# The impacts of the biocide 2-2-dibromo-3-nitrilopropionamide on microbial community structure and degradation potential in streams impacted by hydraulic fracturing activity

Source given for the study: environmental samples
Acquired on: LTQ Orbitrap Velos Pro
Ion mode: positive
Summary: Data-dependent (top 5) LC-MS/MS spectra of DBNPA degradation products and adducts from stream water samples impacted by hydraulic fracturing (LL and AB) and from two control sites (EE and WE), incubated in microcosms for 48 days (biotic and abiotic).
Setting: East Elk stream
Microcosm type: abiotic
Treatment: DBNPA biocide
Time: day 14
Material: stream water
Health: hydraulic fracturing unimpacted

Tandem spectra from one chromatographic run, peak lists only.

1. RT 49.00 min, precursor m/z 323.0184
175.0022 1
223.0388 1
251.0338 10
295.0235 13
304.0239 30
305.0273 5
323.0183 100

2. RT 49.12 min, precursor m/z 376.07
323.0184 17
341.0290 100
359.0396 62

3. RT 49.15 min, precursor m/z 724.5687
337.2123 6
355.2227 3
371.3022 12
453.3441 7
454.3270 3
471.3543 16
481.3389 15
498.3663 3
563.3808 6
580.4097 7
581.3912 13
597.4680 2
608.4022 6
679.5126 2
680.4631 3
681.4910 4
689.4594 5
689.4940 5
697.5229 14
707.5088 100
708.4550 3

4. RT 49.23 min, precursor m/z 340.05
210.1491 29
227.1757 21
228.1596 5
267.7228 4
276.7279 100
277.2296 16
322.2491 3
331.2543 61
331.7559 12

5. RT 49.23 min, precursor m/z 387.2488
210.1489 2
227.1756 4
228.1595 3
242.1752 3
337.2122 36
338.2158 6
355.2229 32
356.2263 5
369.2383 100
370.2418 17

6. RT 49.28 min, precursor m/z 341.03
210.1498 30
211.1531 3
227.1765 18
228.1604 6
267.7238 3
276.7289 100
277.2306 28
331.2555 61
331.7570 21

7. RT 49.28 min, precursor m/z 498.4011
241.1555 4
244.2029 5
255.1712 10
272.1990 6
337.2136 35
354.2403 21
355.2240 19
371.2678 3
372.2509 4
372.2878 3
382.2353 22
412.2458 6
454.2932 8
454.3478 4
455.3242 4
463.2937 6
463.3277 4
471.3181 4
471.3542 5
471.3745 3
480.7291 11
481.1063 11
481.3042 60
481.3403 100
481.7363 5
482.2882 11
482.3214 19
482.3475 18

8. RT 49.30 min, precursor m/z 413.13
331.7461 4
340.2593 4
340.7498 4
368.0764 100
377.1131 3
395.0663 14
395.1241 17
395.2777 14
395.7794 6
403.7914 21
404.2810 15
404.7847 8

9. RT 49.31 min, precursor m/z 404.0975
210.1493 4
227.1756 5
331.2538 2
331.7455 18
332.2482 4
337.2120 8
338.2158 2
338.7354 8
339.2185 2
340.2592 13
340.7492 3
348.0501 3
359.0594 4
360.0503 18
370.2421 3
371.2446 19
372.2472 9
376.0466 3
385.0818 20
385.2314 2
386.0854 47
386.2365 9
394.1947 10
394.6946 11
394.7858 12
395.1942 25
395.2777 100
395.7794 22

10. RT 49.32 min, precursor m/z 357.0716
114.0914 3
216.1227 4
227.1756 4
242.1390 6
250.1544 18
268.9960 3
282.1937 14
282.6951 11
283.7173 3
284.2092 10
284.7108 4
290.7070 17
291.1989 8
291.2098 7
292.7220 4
322.0347 5
324.0230 4
325.0243 11
329.1610 4
333.7429 4
337.2123 4
338.2156 9
339.0397 9
339.2157 3
347.2492 31
347.7400 100
348.2424 54
348.7440 5

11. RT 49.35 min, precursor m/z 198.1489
85.0648 8
88.1120 9
110.0601 3
152.1435 21
153.9113 2
170.1540 100
171.9218 2
180.1384 36
181.9175 3
185.9011 2
198.1489 8

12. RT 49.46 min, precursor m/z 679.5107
209.1666 3
210.1505 1
226.1932 1
309.2560 1
326.2828 2
335.2469 1
336.2307 5
337.2151 1
337.2332 1
417.3260 1
435.3365 14
436.3400 4
437.3233 1
452.3633 5
453.3464 2
453.3673 2
454.3504 1
471.3579 1
561.4169 1
562.3998 3
563.4045 1
569.4792 1
643.4961 2
644.4998 1
661.5071 9
662.5104 4
679.5161 100

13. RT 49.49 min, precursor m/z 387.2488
210.1501 4
227.1767 5
228.1606 4
242.1763 4
337.2139 47
355.2247 33
369.0821 3
369.2400 100
387.2508 14

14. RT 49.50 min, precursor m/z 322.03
251.0340 16
295.0238 21
304.0242 100
305.0276 3
322.0348 9

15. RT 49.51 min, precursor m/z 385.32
175.0026 3
226.1443 2
234.1777 2
240.1592 2
334.7277 11
335.2294 4
350.0665 3
353.2070 10
366.7155 5
367.0648 4
367.0924 10
367.2222 6
368.0767 100
368.2539 2
375.7599 3

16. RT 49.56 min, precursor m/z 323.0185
175.0032 1
223.0400 1
251.0351 11
295.0251 14
304.0255 38
305.0289 6
323.0200 100

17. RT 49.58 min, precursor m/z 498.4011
152.9207 6
181.2072 4
186.8563 5
212.9486 5
223.0302 7
232.7721 4
236.0111 4
255.1716 6
270.9151 5
292.1249 4
304.0135 5
337.2114 18
354.2387 14
371.2990 10
383.2388 7
395.7978 5
417.7904 5
453.3432 100
470.0416 17
470.3674 11
480.3533 26
481.0952 9
481.3390 63
489.3368 9
489.8274 11
490.3276 6

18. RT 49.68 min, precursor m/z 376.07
323.0184 16
341.0291 100
359.0397 59

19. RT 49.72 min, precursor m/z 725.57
337.2119 5
354.2393 2
371.3010 9
453.3434 6
454.3275 3
470.3705 4
471.3535 12
481.3385 13
482.3218 3
563.3784 6
580.4081 9
581.3906 10
598.4529 4
608.4009 4
680.4555 2
681.4894 3
689.4940 4
697.5222 8
707.5073 100
708.4905 15

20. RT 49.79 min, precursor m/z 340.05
210.1488 26
227.1754 18
228.1594 5
267.7225 4
276.7275 100
277.2294 5
322.2488 2
331.2538 67
331.7557 3

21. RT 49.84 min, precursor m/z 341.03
210.1499 29
211.1530 3
227.1764 18
228.1604 6
267.7237 3
276.7289 100
277.2306 33
331.2555 66
331.7570 23

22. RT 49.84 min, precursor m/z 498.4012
210.1498 5
255.1715 11
272.1977 7
337.2136 38
354.2402 20
355.2242 23
369.2203 5
371.2658 5
372.2510 7
382.2356 25
391.7448 6
454.2957 7
454.3479 5
455.3257 5
463.2926 7
471.3542 7
480.7292 10
480.9894 5
481.1056 13
481.3042 70
481.3402 100
481.7357 6
482.0642 7
482.2867 13
482.3204 15
482.3465 18
489.8380 15
490.3318 10

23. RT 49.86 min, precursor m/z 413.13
331.7460 3
340.2593 3
340.7499 2
368.0764 100
377.1130 3
395.0663 14
395.1241 18
395.2776 8
395.7793 3
403.7913 11
404.2812 8
404.7845 4

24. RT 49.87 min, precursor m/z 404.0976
210.1486 5
227.1761 4
331.7454 15
337.2128 10
338.2150 4
338.7361 6
339.2173 5
339.7437 19
340.2596 6
340.7504 3
346.7329 7
359.0590 8
360.0502 47
369.2392 4
370.2420 5
371.2443 41
372.2466 14
385.0818 27
385.2327 5
386.0848 48
386.2366 14
394.1939 14
394.2692 3
394.6945 17
394.7859 12
395.1943 32
395.2776 100
395.7796 16

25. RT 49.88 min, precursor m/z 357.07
114.0914 4
210.1489 3
227.1755 3
228.1595 3
242.1388 4
250.1545 4
282.1938 27
282.6955 9
284.2094 18
284.7111 6
291.1989 18
291.7007 6
292.7228 2
324.0221 2
337.2122 4
338.2159 2
338.7356 3
347.7409 100
348.2426 44

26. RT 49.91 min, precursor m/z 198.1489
85.0648 7
88.1120 10
110.0601 3
152.1434 21
153.9113 4
170.1539 100
171.9218 3
180.1384 38
181.9174 4
185.9010 3
198.1489 7

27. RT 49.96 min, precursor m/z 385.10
175.0026 2
210.1492 2
226.1435 2
234.1776 4
298.1762 4
312.2283 7
312.7294 3
334.7278 21
335.2295 7
350.0656 5
353.2071 15
356.0559 3
366.0610 7
366.7152 6
366.7999 3
367.0648 4
367.0924 15
367.2216 6
368.0767 100
368.2542 3
375.7599 68
376.2612 23

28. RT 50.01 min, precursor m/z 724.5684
505.1057 10
506.1086 18
523.1158 40
524.1194 100
613.1464 3
631.1569 8
678.5026 4
679.4089 2
706.2039 13
706.4598 5
706.4993 4
707.5129 3

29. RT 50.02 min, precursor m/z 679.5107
209.1666 3
210.1506 1
226.1932 1
309.2562 1
326.2829 3
336.2309 5
337.2151 1
337.2331 1
417.3260 1
435.3367 13
436.3222 3
436.3398 3
437.3235 1
452.3634 6
453.3465 2
453.3675 2
454.3501 1
471.3581 1
561.4171 1
562.4001 3
563.4045 1
569.4796 1
643.4964 3
644.5002 1
661.5072 13
662.5106 6
663.5146 1
679.5163 100

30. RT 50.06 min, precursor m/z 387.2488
210.1490 2
227.1755 4
228.1595 3
242.1751 2
337.2122 38
355.2228 32
369.0802 3
369.2382 100

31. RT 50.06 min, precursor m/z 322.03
251.0337 7
295.0235 9
304.0238 100
322.0344 11

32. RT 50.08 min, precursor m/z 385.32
210.1489 2
234.1775 2
298.1759 6
312.2281 12
312.7296 4
334.7275 10
335.2291 4
350.0657 3
353.2070 8
366.7151 4
367.0925 9
367.2217 3
368.0766 73
368.2539 2
375.7599 100
376.2611 39

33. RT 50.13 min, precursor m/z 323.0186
175.0024 1
223.0389 1
251.0340 10
295.0238 12
304.0242 33
305.0276 5
323.0186 100

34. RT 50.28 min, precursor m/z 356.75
114.0913 3
210.1489 2
227.1754 2
228.1594 2
242.1386 2
282.1937 23
282.6954 4
284.2094 15
284.7110 2
291.1989 19
292.7226 2
324.0221 2
337.2122 4
338.2156 3
338.7351 3
347.7409 100
348.2426 15

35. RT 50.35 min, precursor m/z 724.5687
227.1666 4
231.8564 4
281.1716 4
337.2124 16
345.3334 4
364.8384 4
369.0174 5
371.3017 7
453.3462 5
471.3543 13
476.0875 4
481.3393 12
524.1167 16
525.1190 17
580.4061 19
581.3892 10
591.6533 5
595.3696 5
598.4174 6
608.4020 11
679.5101 5
680.4601 6
681.4922 17
683.2023 6
689.4598 19
707.4684 100
707.5078 90
708.4540 11

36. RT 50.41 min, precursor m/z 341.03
210.1500 31
211.1533 3
227.1767 20
228.1606 6
267.7241 4
276.7291 100
277.2308 29
322.2507 2
331.2558 64
331.7574 21

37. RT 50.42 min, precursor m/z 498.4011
210.1490 3
241.1554 3
244.2027 2
255.1716 10
272.1984 6
336.2291 3
337.2136 36
354.2402 23
355.2247 19
368.2556 4
369.2199 5
372.2510 6
382.2355 22
391.7456 7
392.2466 4
454.3502 4
463.2922 4
471.3522 5
480.7291 9
480.9830 4
481.1069 12
481.3043 38
481.3404 100
481.7351 4
482.0639 7
482.2891 7
482.3196 10
482.3456 19

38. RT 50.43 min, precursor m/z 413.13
368.0764 100
377.1131 3
395.0662 23
395.1241 18
395.2775 4
403.7911 7
404.2812 7
404.7845 3

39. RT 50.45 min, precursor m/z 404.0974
120.0236 5
227.1757 5
331.7456 22
332.2456 4
337.2122 10
338.7357 7
339.2182 7
339.7420 7
348.0500 5
359.0596 18
360.0502 30
369.2393 4
370.2431 7
371.2444 66
372.2463 21
376.0450 5
385.0815 38
385.2343 7
385.8572 5
386.0272 6
386.0666 88
386.2363 22
394.1949 14
394.6949 19
394.7862 8
395.1941 32
395.2776 100
395.7805 13

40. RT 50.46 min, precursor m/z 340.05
210.1489 27
227.1755 19
228.1595 5
267.7226 4
276.7277 100
277.2295 8
322.2488 2
331.2540 65
331.7559 5

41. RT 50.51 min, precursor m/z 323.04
175.0025 2
223.0390 3
251.0341 28
295.0239 39
304.0243 100
305.0277 16

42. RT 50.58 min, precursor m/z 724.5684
205.9365 5
247.1732 4
264.0411 5
287.1688 4
299.8789 5
313.9758 5
344.7083 5
397.1863 4
505.1038 10
506.1094 27
523.1163 49
524.1195 100
531.4181 5
584.2520 4
631.1533 7
678.5053 11
679.4179 8
690.7058 5
701.4333 22
701.9330 12
706.2070 10
706.4588 18

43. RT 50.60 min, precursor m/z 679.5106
209.1665 2
210.1505 1
226.1931 1
309.2559 1
326.2826 3
327.2863 1
336.2306 5
337.2150 1
337.2325 1
435.3363 12
436.3209 3
436.3390 3
437.3233 1
452.3630 7
453.3461 2
453.3672 2
454.3498 1
471.3578 1
561.4166 1
562.3996 3
563.4041 1
569.4791 2
643.4960 3
644.4995 2
661.5066 16
662.5101 8
663.5138 1
679.5157 100

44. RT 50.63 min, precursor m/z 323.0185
175.0031 1
223.0398 1
251.0350 10
295.0250 13
304.0254 34
305.0289 5
323.0199 100

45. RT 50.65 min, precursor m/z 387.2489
210.1490 5
227.1755 5
228.1594 5
242.1751 4
259.2017 2
337.2121 49
355.2229 33
369.0802 3
369.2381 100
387.2487 17

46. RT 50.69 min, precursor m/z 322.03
251.0339 5
295.0237 8
304.0240 100
322.0346 12

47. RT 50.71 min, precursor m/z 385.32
234.1776 4
334.7277 11
335.2290 4
350.0660 3
353.2072 11
367.0925 10
367.2222 3
368.0766 100
368.2543 2
375.7598 17
376.2604 6

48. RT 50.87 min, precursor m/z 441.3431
198.1489 6
210.1490 3
227.1755 3
244.2021 20
297.2538 5
314.2803 15
336.2282 7
337.2122 24
354.2389 30
406.3066 2
412.0932 3
422.1137 3
423.3333 30
424.3170 100
441.3436 42

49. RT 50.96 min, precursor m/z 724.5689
201.1656 3
335.1965 4
337.2131 11
354.2352 4
371.3002 5
374.9642 4
403.0578 4
451.9793 4
453.3456 7
464.1855 4
471.3568 6
481.3392 10
498.3677 8
525.1203 10
548.1786 4
553.9282 3
577.7473 4
580.4111 10
581.3894 9
594.3860 7
598.4154 5
608.4008 12
680.4589 5
681.4940 8
689.4592 17
697.5251 5
707.4693 100
708.4529 5

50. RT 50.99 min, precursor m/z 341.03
210.1498 32
211.1531 3
227.1765 21
228.1605 6
267.7239 4
276.7289 100
277.2306 28
322.2505 2
331.2555 59
331.7572 23

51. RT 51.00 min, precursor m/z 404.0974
210.1496 4
227.1739 3
331.7462 14
331.9537 4
332.2472 5
337.2112 10
339.2186 6
340.2592 4
359.0589 11
360.0502 19
369.2394 4
370.2416 9
371.2443 73
372.2468 20
376.0457 6
385.0818 48
385.2292 4
385.2641 3
386.0294 6
386.0667 87
386.2365 15
394.1933 8
394.2677 3
394.6939 15
394.7867 8
395.1943 23
395.2774 100
395.7799 10
